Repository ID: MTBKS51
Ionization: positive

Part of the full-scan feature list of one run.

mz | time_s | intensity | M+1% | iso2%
111.983 | 228 | 3.6e1 | - | -
487.041 | 229 | 1.3e2 | - | -
800.178 | 229 | 1.3e2 | 67 | -
673.103 | 229 | 1.3e2 | - | -
549.164 | 229 | 8.9e1 | - | -
773.215 | 229 | 8.5e1 | - | -
414.075 | 229 | 8.3e1 | - | -
233.085 | 229 | 7.6e1 | - | -
432.178 | 229 | 7.5e1 | - | -
797.194 | 229 | 7.5e1 | - | -
609.125 | 229 | 7.1e1 | - | -
811.180 | 229 | 7.0e1 | - | -
448.041 | 229 | 6.8e1 | - | -
209.069 | 229 | 6.7e1 | - | -
373.115 | 229 | 6.2e1 | - | -
174.968 | 229 | 5.6e1 | - | -
349.068 | 229 | 4.8e1 | - | -
388.245 | 229 | 4.3e1 | - | -
1212.254 | 229 | 3.5e1 | - | -
175.039 | 230 | 1.2e2 | - | -
920.100 | 231 | 5.1e1 | - | -
479.066 | 231 | 4.8e1 | - | -
385.110 | 231 | 3.8e1 | - | -
398.108 | 231 | 3.7e1 | - | -
238.070 | 232 | 8.9e1 | - | -
383.120 | 232 | 5.9e1 | - | -
534.985 | 232 | 5.5e1 | - | -
319.141 | 232 | 5.3e1 | - | -
783.185 | 232 | 4.9e1 | - | -
380.101 | 232 | 3.3e1 | - | -
431.098 | 232 | 3.8e1 | - | -
209.153 | 234 | 1.3e2 | - | -
193.128 | 234 | 9.2e1 | - | -
741.199 | 237 | 1.3e2 | - | -
175.039 | 237 | 4.3e1 | - | -
208.069 | 238 | 1.3e2 | - | -
224.066 | 238 | 1.0e2 | - | -
386.113 | 238 | 9.5e1 | - | -
665.099 | 238 | 7.1e1 | - | -
409.101 | 238 | 1.3e2 | - | -
418.166 | 238 | 9.6e1 | - | -
810.104 | 238 | 4.9e1 | - | -
612.143 | 238 | 4.2e1 | - | -
595.147 | 238 | 3.4e1 | - | -
538.179 | 239 | 1.2e2 | - | -
387.195 | 240 | 5.8e1 | - | -
310.161 | 240 | 1.1e2 | - | -
442.121 | 240 | 8.7e1 | - | -
191.143 | 240 | 4.8e1 | - | -
191.031 | 240 | 4.7e1 | - | -
209.152 | 241 | 1.1e2 | - | -
373.119 | 241 | 6.2e1 | - | -
379.092 | 244 | 7.6e1 | 18 | -
492.135 | 244 | 5.6e1 | - | -
186.956 | 247 | 6.8e1 | - | -
595.149 | 248 | 1.3e2 | 33 | -
1343.307 | 249 | 6.8e1 | - | -
207.062 | 249 | 3.9e1 | - | -
218.103 | 250 | 5.9e1 | - | -
499.035 | 252 | 3.6e1 | - | -
162.094 | 252 | 1.1e2 | - | -
377.054 | 252 | 4.7e1 | - | -
378.062 | 252 | 3.3e1 | - | -
476.295 | 253 | 3.6e1 | - | -
128.952 | 254 | 7.9e1 | - | -
102.014 | 254 | 5.3e1 | - | -
434.102 | 255 | 3.9e1 | - | -
648.055 | 255 | 3.3e1 | - | -
340.155 | 256 | 1.3e2 | - | -
127.039 | 256 | 7.1e1 | - | -
417.061 | 256 | 5.8e1 | - | -
699.144 | 256 | 4.9e1 | - | -
361.083 | 256 | 3.7e1 | - | -
231.048 | 256 | 7.0e1 | - | -
376.039 | 256 | 5.3e1 | - | -
417.067 | 256 | 4.9e1 | - | -
449.102 | 257 | 1.4e2 | - | -
625.160 | 259 | 4.7e1 | 28 | -
235.620 | 260 | 1.2e2 | - | -
237.192 | 260 | 8.9e1 | - | -
741.203 | 261 | 7.2e1 | 45 | -
575.159 | 261 | 1.3e2 | - | -
154.987 | 263 | 3.8e1 | - | -
111.983 | 263 | 3.7e1 | - | -
512.196 | 265 | 3.3e1 | - | -
219.102 | 265 | 3.4e1 | - | -
421.013 | 266 | 8.8e1 | - | -
206.051 | 266 | 9.1e1 | - | -
423.062 | 266 | 8.9e1 | - | -
479.062 | 266 | 4.8e1 | - | -
269.058 | 266 | 3.8e1 | - | -
431.103 | 266 | 3.6e1 | - | -
398.098 | 266 | 3.6e1 | - | -
799.315 | 267 | 1.0e2 | 66 | 25
205.044 | 267 | 9.1e1 | - | -
452.025 | 267 | 8.4e1 | - | -
558.179 | 267 | 6.3e1 | - | -
453.032 | 267 | 4.8e1 | - | -
534.990 | 267 | 4.4e1 | - | -
291.095 | 270 | 4.7e1 | - | -
